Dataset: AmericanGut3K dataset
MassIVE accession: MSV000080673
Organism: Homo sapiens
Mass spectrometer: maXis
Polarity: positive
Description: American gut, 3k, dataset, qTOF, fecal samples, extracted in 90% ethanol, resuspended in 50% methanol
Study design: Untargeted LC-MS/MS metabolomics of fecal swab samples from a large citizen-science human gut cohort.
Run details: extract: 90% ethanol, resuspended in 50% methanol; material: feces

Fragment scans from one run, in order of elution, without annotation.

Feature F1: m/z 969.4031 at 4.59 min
Peak m/z|Height [%]
217.1071|3
220.1242|2
561.2470|3
621.2565|2
647.2618|2
735.2997|3
965.4138|2
965.4920|2
966.4102|3
969.4035|100

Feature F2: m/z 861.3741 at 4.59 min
Peak m/z|Height [%]
217.1150|3
255.0522|3
291.0742|2
385.1435|3
473.1950|4
601.2556|5
627.2556|2
689.3010|5
715.3038|3
861.3682|100

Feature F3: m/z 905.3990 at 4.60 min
Peak m/z|Height [%]
155.0708|1
173.0807|1
217.1066|1
433.2075|1
434.2084|1
689.2944|1
901.4395|1
905.3984|100

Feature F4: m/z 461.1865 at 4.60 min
Peak m/z|Height [%]
129.0573|21
155.0688|47
217.1052|27
236.0823|23
251.0786|45
273.0694|23
291.0733|35
361.1223|41
408.1620|27
461.1848|100

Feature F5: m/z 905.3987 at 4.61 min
Peak m/z|Height [%]
155.0708|1
173.0809|1
217.1091|1
433.2069|1
601.2499|1
901.4457|1
902.4471|1
905.4001|100

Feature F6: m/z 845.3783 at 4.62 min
Peak m/z|Height [%]
173.0781|2
217.1123|1
228.1300|1
385.1390|2
601.2509|4
679.3315|1
699.3158|2
717.3322|2
718.3473|1
845.3764|100

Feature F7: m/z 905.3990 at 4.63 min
Peak m/z|Height [%]
155.0737|1
217.1056|1
434.2130|1
473.2029|1
543.2354|1
866.4075|1
901.4524|1
902.4501|1
905.3990|100

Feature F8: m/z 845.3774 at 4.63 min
Peak m/z|Height [%]
227.1272|1
385.1497|2
483.2181|2
501.2340|1
601.2523|2
629.2875|1
699.3233|3
703.3443|2
717.3132|1
845.3763|100

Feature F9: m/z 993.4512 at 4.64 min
Peak m/z|Height [%]
155.0706|1
173.0811|1
433.2093|1
473.2002|1
543.2493|1
689.3016|1
905.4024|1
989.4874|1
990.5090|1
993.4504|100

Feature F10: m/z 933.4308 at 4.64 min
Peak m/z|Height [%]
174.0860|1
201.1649|1
227.1305|1
376.0892|1
473.1938|3
629.2746|1
689.2941|3
904.5297|1
931.4268|1
933.4288|100

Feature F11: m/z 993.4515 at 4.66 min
Peak m/z|Height [%]
155.0737|1
217.1079|1
434.2045|1
759.3445|1
905.4009|1
955.4073|1
989.4985|1
990.4871|1
991.4135|1
993.4514|100

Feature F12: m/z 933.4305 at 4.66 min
Peak m/z|Height [%]
241.1499|1
385.1488|1
455.1996|1
473.2066|1
689.3000|2
805.3976|2
845.3844|1
929.4813|1
930.5001|1
933.4301|100

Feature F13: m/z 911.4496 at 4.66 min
Peak m/z|Height [%]
111.0434|30
155.0728|82
173.0808|77
217.1077|100
227.1275|75
389.1788|25
433.2029|81
443.2250|44
461.2427|56
893.4279|57

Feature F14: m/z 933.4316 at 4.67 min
Peak m/z|Height [%]
156.0726|1
173.0785|1
227.1296|2
345.1547|1
483.2180|1
689.2933|1
699.3309|2
929.4735|1
931.4137|1
933.4308|100

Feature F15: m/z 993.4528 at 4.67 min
Peak m/z|Height [%]
155.0720|1
173.0776|1
543.2405|1
650.3063|1
689.2954|1
753.8195|1
759.3325|2
905.3984|1
991.3666|1
993.4491|100

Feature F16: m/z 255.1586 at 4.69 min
Peak m/z|Height [%]
111.1163|7
133.0866|18
149.1343|7
159.0007|7
165.0368|5
179.1071|5
195.1410|7
208.9334|7
255.1555|100

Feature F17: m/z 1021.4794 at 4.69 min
Peak m/z|Height [%]
155.0676|3
473.1940|3
483.0582|3
571.2747|3
682.1881|3
690.2948|3
699.3288|3
958.3864|3
1019.4108|4
1021.4877|100

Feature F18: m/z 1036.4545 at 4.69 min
Peak m/z|Height [%]
325.1476|6
377.2206|7
427.3030|6
433.2348|8
435.1981|6
453.2656|9
733.3224|12
801.6700|8
871.3685|8
1036.4532|100

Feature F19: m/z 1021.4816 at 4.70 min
Peak m/z|Height [%]
155.0721|4
296.2506|3
342.9966|4
443.4861|3
494.4089|3
701.3511|2
787.3904|4
899.2828|3
1019.4401|5
1021.4869|100

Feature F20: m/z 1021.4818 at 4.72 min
Peak m/z|Height [%]
201.0308|4
380.1501|4
473.1958|8
511.2089|4
689.3203|6
819.8564|4
851.6371|4
1019.0109|4
1019.4214|4
1021.4886|100

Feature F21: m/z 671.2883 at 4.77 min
Peak m/z|Height [%]
129.0569|2
135.1123|2
155.1062|2
239.1482|3
339.1040|2
405.2368|2
493.2843|2
651.3339|4
669.2664|2
671.2892|100

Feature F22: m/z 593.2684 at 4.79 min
Peak m/z|Height [%]
180.1035|13
217.1675|6
333.1760|7
388.8018|6
590.2188|8
590.3499|14
590.3882|7
591.2971|9
591.3502|7
593.2667|100

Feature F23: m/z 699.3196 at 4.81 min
Peak m/z|Height [%]
188.0756|5
267.1714|6
291.1542|7
451.2552|5
518.9589|6
549.7789|5
660.3880|5
697.2930|6
697.3724|6
699.3221|100

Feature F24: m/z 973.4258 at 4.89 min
Peak m/z|Height [%]
155.0702|4
217.1066|5
343.1310|3
546.0004|2
601.2432|3
611.2673|2
757.3353|2
827.3688|2
969.4485|3
973.4265|100

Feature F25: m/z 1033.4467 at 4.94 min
Peak m/z|Height [%]
155.0709|2
173.0828|1
217.1055|2
433.2079|1
434.2127|1
671.2902|1
1029.4954|3
1030.4930|1
1031.5198|1
1033.4460|100

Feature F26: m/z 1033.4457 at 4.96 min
Peak m/z|Height [%]
155.0700|1
173.0807|2
217.1060|2
434.2184|1
601.2476|1
671.2949|1
817.3423|1
1029.4928|2
1030.4957|1
1033.4452|100

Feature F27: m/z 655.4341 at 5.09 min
Peak m/z|Height [%]
147.1183|16
325.2516|57
326.2586|15
335.2401|12
353.2488|24
371.2585|100
372.2642|24
389.2682|54
390.2718|12
655.4365|17

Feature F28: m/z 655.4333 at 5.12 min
Peak m/z|Height [%]
98.9849|13
147.1195|8
325.2543|48
326.2583|12
353.2462|11
371.2583|100
372.2628|25
389.2684|52
390.2732|14
655.4370|17

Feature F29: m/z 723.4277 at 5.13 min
Peak m/z|Height [%]
298.6864|5
372.2584|4
387.1461|4
411.2518|100
412.2573|26
413.2599|11
429.2564|7
507.2828|4
659.3922|4
721.4282|11

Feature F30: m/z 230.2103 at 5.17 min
Peak m/z|Height [%]
90.0536|3
121.0651|3
186.1023|5
202.2180|61
203.2075|6
203.2262|10
212.2016|29
212.2337|3
213.2020|4
230.2104|100

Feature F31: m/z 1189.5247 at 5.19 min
Peak m/z|Height [%]
173.0804|6
227.1286|6
443.2404|5
453.2659|3
739.2751|3
789.3875|4
1043.4626|3
1185.5900|4
1186.5343|4
1189.5242|100

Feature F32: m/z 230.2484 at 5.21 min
Peak m/z|Height [%]
77.0045|2
125.0947|2
135.1151|2
202.2200|5
212.2376|14
213.2410|2
230.2466|100

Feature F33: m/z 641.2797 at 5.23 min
Peak m/z|Height [%]
143.0792|9
199.1483|26
200.1509|8
259.1744|11
459.2372|7
521.2286|15
581.2546|23
582.2618|9
639.2972|29
641.2771|100

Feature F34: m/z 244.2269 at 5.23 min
Peak m/z|Height [%]
79.0591|9
107.0828|5
184.2059|15
202.1574|5
202.2187|100
203.2175|8
215.9411|5
226.2181|10
229.1906|8
244.2248|98

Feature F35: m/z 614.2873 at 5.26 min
Peak m/z|Height [%]
89.0612|27
155.0697|35
173.0807|57
185.1533|40
217.1067|100
269.2133|16
345.1515|16
389.1817|22
433.2058|42
612.3502|19

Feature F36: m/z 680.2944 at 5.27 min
Peak m/z|Height [%]
131.0850|5
155.0674|9
217.1115|4
321.2465|5
357.1518|6
433.2021|7
530.2370|5
677.2936|6
677.3850|4
680.2974|100

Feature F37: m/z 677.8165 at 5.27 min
Peak m/z|Height [%]
89.0651|34
90.0595|32
117.0912|35
155.0724|100
173.0839|61
217.1109|77
371.1578|34
433.1983|39
552.2568|49
674.5152|30

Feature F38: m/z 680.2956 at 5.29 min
Peak m/z|Height [%]
155.0670|6
173.0824|7
217.1063|11
323.2536|7
335.1716|6
375.1534|6
677.4146|14
677.7910|9
678.4064|11
680.2964|100

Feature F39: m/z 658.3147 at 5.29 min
Peak m/z|Height [%]
117.0902|48
155.0704|100
173.0838|25
175.1353|46
217.1110|68
233.1786|30
433.2090|35
649.3113|36
655.3239|49
656.3472|24

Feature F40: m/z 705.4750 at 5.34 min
Peak m/z|Height [%]
147.1184|17
247.1709|23
355.2619|38
356.2653|22
357.2774|100
358.2829|29
374.2734|18
375.2913|33
702.4025|16
703.4360|26

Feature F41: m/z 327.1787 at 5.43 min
Peak m/z|Height [%]
131.0823|6
163.1142|8
167.1828|5
171.0130|9
189.0531|5
199.0456|9
207.1691|8
266.1723|6
296.1400|6
327.1769|100

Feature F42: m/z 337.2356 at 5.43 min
Peak m/z|Height [%]
149.0838|4
151.0764|6
195.1453|5
201.1579|4
210.1165|4
230.2217|7
277.1469|8
293.2712|4
335.2196|5
337.2376|100

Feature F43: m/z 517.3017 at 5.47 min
Peak m/z|Height [%]
89.0600|18
105.0692|9
119.0856|11
135.0587|9
154.0941|9
162.1435|15
199.1355|12
475.2840|16
514.3036|15
517.3062|100

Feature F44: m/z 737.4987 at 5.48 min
Peak m/z|Height [%]
133.0957|9
143.0909|8
227.2011|8
383.1622|8
618.9352|11
619.2794|8
657.3157|11
733.4579|13
735.3770|9
737.5019|100

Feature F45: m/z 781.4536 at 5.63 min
Peak m/z|Height [%]
133.0842|4
199.1703|6
200.1726|6
319.1374|3
609.2994|4
723.4500|6
777.5022|3
778.4918|3
779.5040|6
781.4556|100

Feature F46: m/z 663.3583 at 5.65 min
Peak m/z|Height [%]
129.0676|16
171.1186|16
227.1840|17
285.2113|24
327.2019|15
359.2257|34
487.2537|15
620.9456|14
661.3668|22
663.3574|100

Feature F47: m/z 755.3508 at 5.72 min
Peak m/z|Height [%]
253.2020|17
454.2662|12
515.2631|16
635.3101|15
693.3363|22
694.3533|23
695.3340|24
752.4101|11
753.3643|57
755.3491|100

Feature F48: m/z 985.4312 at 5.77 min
Peak m/z|Height [%]
155.0670|16
173.0846|9
217.1086|14
454.2875|13
745.3372|9
925.4161|19
926.4223|13
982.4008|13
983.4332|30
985.4276|100

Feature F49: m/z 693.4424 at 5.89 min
Peak m/z|Height [%]
87.0467|5
119.0844|5
253.1930|6
633.3437|5
635.3741|6
637.3148|12
689.4427|10
690.4446|17
691.4586|11
693.4413|100

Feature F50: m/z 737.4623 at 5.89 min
Peak m/z|Height [%]
89.0617|5
212.1512|4
213.1859|5
385.1741|4
688.4413|4
733.4730|10
734.4083|5
734.4673|15
735.4728|15
737.4683|100

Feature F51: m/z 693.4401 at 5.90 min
Peak m/z|Height [%]
255.2158|11
507.2760|7
577.3077|6
633.3220|7
635.3393|12
637.3132|9
690.4526|18
691.3743|7
691.4573|12
693.4407|100

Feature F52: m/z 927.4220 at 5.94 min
Peak m/z|Height [%]
745.3805|12
805.3891|13
826.5599|20
865.4251|18
867.4023|18
923.4122|16
923.5612|12
925.4349|88
925.5391|14
927.4213|100

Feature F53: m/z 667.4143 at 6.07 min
Peak m/z|Height [%]
89.0615|79
133.0852|94
144.0783|50
177.1120|87
221.1412|49
247.2067|65
311.2020|41
407.2039|43
451.2302|45
667.4111|100

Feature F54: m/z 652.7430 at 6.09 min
Peak m/z|Height [%]
87.0447|58
89.0609|53
133.0858|100
165.0908|45
177.1144|65
221.1404|40
227.1994|43
247.2054|43
650.7466|59
651.0802|48

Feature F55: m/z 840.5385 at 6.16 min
Peak m/z|Height [%]
133.0859|1
227.1997|3
228.2051|2
639.3583|3
836.5842|2
837.5056|4
838.0008|4
838.5063|2
839.0062|1
840.5386|100

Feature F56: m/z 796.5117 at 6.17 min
Peak m/z|Height [%]
133.0871|1
227.2016|2
228.2043|2
595.3325|3
792.5627|1
793.4763|4
793.9790|3
794.4780|2
796.5119|100

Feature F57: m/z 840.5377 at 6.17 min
Peak m/z|Height [%]
227.2010|3
228.2032|2
639.3561|2
836.5834|2
837.4990|2
838.0050|2
838.5015|1
840.5381|100

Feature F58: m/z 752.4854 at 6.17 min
Peak m/z|Height [%]
89.0600|1
133.0856|3
177.1126|1
227.2019|2
551.3024|4
749.4514|4
749.9531|3
750.4562|1
752.4853|100

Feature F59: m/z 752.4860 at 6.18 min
Peak m/z|Height [%]
133.0862|1
177.1125|1
227.2011|2
228.2046|1
551.3027|3
749.4497|2
749.9524|2
752.4858|100

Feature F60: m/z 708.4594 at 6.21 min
Peak m/z|Height [%]
507.2792|3
708.4594|100

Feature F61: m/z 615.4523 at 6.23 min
Peak m/z|Height [%]
89.0600|4
133.0862|5
177.1123|2
227.2012|100
228.2045|16
419.2253|2
553.3954|2
597.4219|11
598.4255|3
615.4509|11

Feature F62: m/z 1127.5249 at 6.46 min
Peak m/z|Height [%]
707.3699|8
767.3878|7
827.4315|10
887.4482|6
888.4433|8
1008.4863|6
1065.5310|7
1067.5029|15
1125.5542|22
1127.5243|100

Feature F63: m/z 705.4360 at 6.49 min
Peak m/z|Height [%]
85.1014|8
133.0846|8
171.1400|6
177.1136|6
227.1998|10
529.3197|6
643.3707|6
702.4749|5
703.4346|10
705.4382|100

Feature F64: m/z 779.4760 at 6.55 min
Peak m/z|Height [%]
133.0854|2
227.2066|3
228.2024|3
325.2765|2
723.3996|3
775.4713|5
775.5208|3
776.4962|5
777.4952|16
779.4777|100

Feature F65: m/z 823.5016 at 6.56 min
Peak m/z|Height [%]
133.0849|7
177.1153|7
227.2017|15
228.2053|9
523.2986|7
583.3363|11
703.3608|7
763.3842|7
819.5691|7
823.4982|100

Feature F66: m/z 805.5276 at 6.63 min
Peak m/z|Height [%]
177.1088|2
309.2588|2
507.2758|2
508.2930|2
749.4127|2
801.5805|3
802.5747|2
803.5901|2
803.9332|1
805.5293|100

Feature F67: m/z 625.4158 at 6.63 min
Peak m/z|Height [%]
227.2012|14
245.9382|6
247.9333|4
331.9520|4
475.9958|3
477.9882|4
540.0062|9
558.0181|4
622.0289|100
623.0314|27

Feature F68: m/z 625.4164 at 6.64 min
Peak m/z|Height [%]
227.2007|13
245.9361|6
247.9320|4
287.9470|4
393.9705|5
413.9779|4
540.0045|9
558.0158|4
622.0291|100
623.0331|26

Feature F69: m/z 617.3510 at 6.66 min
Peak m/z|Height [%]
245.9356|25
255.2339|15
331.9556|23
393.9724|22
455.9851|16
475.9957|16
477.9925|19
540.0075|39
558.0146|22
617.3501|100

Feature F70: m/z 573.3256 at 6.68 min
Peak m/z|Height [%]
89.0598|6
133.0874|4
255.2334|39
256.2384|5
347.1328|4
501.3081|9
570.3503|8
570.4607|4
571.3399|4
573.3256|100

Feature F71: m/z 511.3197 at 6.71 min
Peak m/z|Height [%]
89.0590|7
133.0866|14
177.1104|8
227.2003|99
228.2029|18
255.2325|80
256.2380|17
465.3405|6
500.8364|4
511.3185|100

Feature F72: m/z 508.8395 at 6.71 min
Peak m/z|Height [%]
87.0452|2
89.0594|8
133.0840|6
227.2015|100
228.2052|16
255.2328|93
256.2366|14
257.2416|4
500.3243|4
507.2918|4

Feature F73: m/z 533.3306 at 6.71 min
Peak m/z|Height [%]
133.0876|5
166.0891|5
227.2023|13
255.2314|40
256.2350|9
522.3298|6
530.3051|13
531.2983|12
531.3840|19
533.3320|100

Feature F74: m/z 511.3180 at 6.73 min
Peak m/z|Height [%]
89.0612|6
133.0875|6
211.2068|3
227.2016|100
228.2039|13
255.2316|44
256.2373|10
257.2337|2
465.3417|4
511.3171|74

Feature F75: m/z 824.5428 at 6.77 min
Peak m/z|Height [%]
255.2330|2
256.2364|3
595.3304|3
820.5867|2
824.5435|100

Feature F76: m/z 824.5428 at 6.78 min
Peak m/z|Height [%]
255.2320|3
256.2366|2
595.3305|2
820.5928|2
824.5434|100

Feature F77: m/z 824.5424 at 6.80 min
Peak m/z|Height [%]
255.2329|4
256.2353|2
595.3276|2
824.5438|100

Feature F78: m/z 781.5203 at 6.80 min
Peak m/z|Height [%]
551.3052|1
779.5139|100
781.5214|11

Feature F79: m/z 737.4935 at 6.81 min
Peak m/z|Height [%]
507.2772|1
735.4875|100
737.4939|11

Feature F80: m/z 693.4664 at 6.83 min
Peak m/z|Height [%]
463.2527|1
691.4612|100
693.4675|10

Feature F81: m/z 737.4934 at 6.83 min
Peak m/z|Height [%]
507.2765|1
735.4871|100
737.4940|11

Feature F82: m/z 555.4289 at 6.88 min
Peak m/z|Height [%]
89.0601|2
133.0861|3
177.1114|1
255.2323|100
256.2354|19
257.2394|2
537.4009|14
538.4044|5
539.4028|1
555.4295|5

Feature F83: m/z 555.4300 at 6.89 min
Peak m/z|Height [%]
89.0601|3
133.0858|3
177.1122|2
255.2326|100
256.2361|17
257.2398|2
537.4000|15
538.4034|5
539.4048|1
555.4295|6

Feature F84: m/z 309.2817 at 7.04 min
Peak m/z|Height [%]
114.0932|7
121.0985|8
127.1477|7
267.2321|8
274.0955|9
278.9914|7
287.3004|11
293.2849|7
307.1586|9
309.2773|100

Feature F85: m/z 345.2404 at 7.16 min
Peak m/z|Height [%]
77.0028|90
89.0587|70
298.3176|93
319.1917|53
326.2393|70
327.1533|57
327.2043|67
343.1221|100
343.1737|70

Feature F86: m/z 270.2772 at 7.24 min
Peak m/z|Height [%]
110.0988|4
113.1411|10
138.1000|6
171.9471|8
228.2194|9
230.7697|5
237.1385|7
254.2430|4
268.2625|8
270.2775|100

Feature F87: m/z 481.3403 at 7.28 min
Peak m/z|Height [%]
87.0452|3
89.0607|21
133.0864|28
177.1110|11
178.1150|4
239.2361|4
283.2638|100
284.2683|17
309.1874|4
479.3368|17

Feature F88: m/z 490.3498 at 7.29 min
Peak m/z|Height [%]
89.0611|10
133.0867|8
171.1398|7
177.1118|5
199.1713|5
239.2377|5
283.2639|100
284.2658|17
357.2789|6
488.2977|6

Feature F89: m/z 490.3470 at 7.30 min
Peak m/z|Height [%]
89.0598|6
133.0844|10
177.1109|3
188.1039|7
239.2392|5
255.2316|3
283.2641|100
284.2675|16
488.3017|5
488.8015|3

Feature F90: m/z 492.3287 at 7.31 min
Peak m/z|Height [%]
85.1019|4
89.0607|6
133.0859|8
166.0904|3
177.1085|3
239.2371|5
255.2352|3
283.2637|100
284.2677|15
285.2668|4

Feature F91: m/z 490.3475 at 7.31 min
Peak m/z|Height [%]
89.0593|14
133.0848|10
188.1059|6
199.1700|5
239.2368|4
255.2360|4
283.2636|100
284.2663|21
285.2783|6
488.3015|11

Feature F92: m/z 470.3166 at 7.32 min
Peak m/z|Height [%]
81.0715|3
89.0607|4
177.1102|3
188.1028|3
210.1192|2
239.2402|3
283.2630|100
284.2659|9
285.2714|3
470.3184|6

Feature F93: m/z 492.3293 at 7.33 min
Peak m/z|Height [%]
89.0595|10
133.0887|10
144.0798|5
177.1131|6
239.2320|5
255.2352|6
283.2641|100
284.2659|21
285.2664|5
373.2169|4

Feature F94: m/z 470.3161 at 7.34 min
Peak m/z|Height [%]
89.0592|4
109.1037|2
133.0868|5
166.0919|5
177.1138|3
188.1084|2
239.2360|10
283.2635|100
284.2674|19
470.3143|6

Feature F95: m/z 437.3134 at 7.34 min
Peak m/z|Height [%]
81.0714|5
89.0590|24
98.9843|23
133.0864|19
177.1112|16
221.1388|4
239.2412|4
283.2629|100
284.2655|13
435.3172|4

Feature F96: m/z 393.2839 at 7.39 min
Peak m/z|Height [%]
81.0697|10
89.0607|46
95.0842|14
102.0683|7
133.0877|37
177.1137|34
239.2344|10
283.2635|100
284.2694|12
390.7437|13

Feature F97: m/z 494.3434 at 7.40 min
Peak m/z|Height [%]
89.0591|44
133.0858|58
177.1150|24
247.2478|18
255.2271|19
265.2586|20
309.2760|100
310.2839|41
362.2199|16
492.3550|21

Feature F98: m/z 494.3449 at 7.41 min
Peak m/z|Height [%]
89.0607|41
131.0694|13
133.0862|69
177.1097|16
247.2406|12
255.2288|29
283.2607|13
309.2798|100
310.1960|11
311.2927|20

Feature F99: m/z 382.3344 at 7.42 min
Peak m/z|Height [%]
93.0730|9
95.0888|8
118.0858|100
127.1109|7
145.0402|7
151.1418|8
265.2359|7
337.3257|7
338.3432|7
382.3312|39

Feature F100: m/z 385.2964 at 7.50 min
Peak m/z|Height [%]
118.0877|15
125.0422|9
214.0588|9
233.2244|5
261.1841|7
278.8744|8
283.2616|100
284.2875|11
288.0591|6
309.2952|7
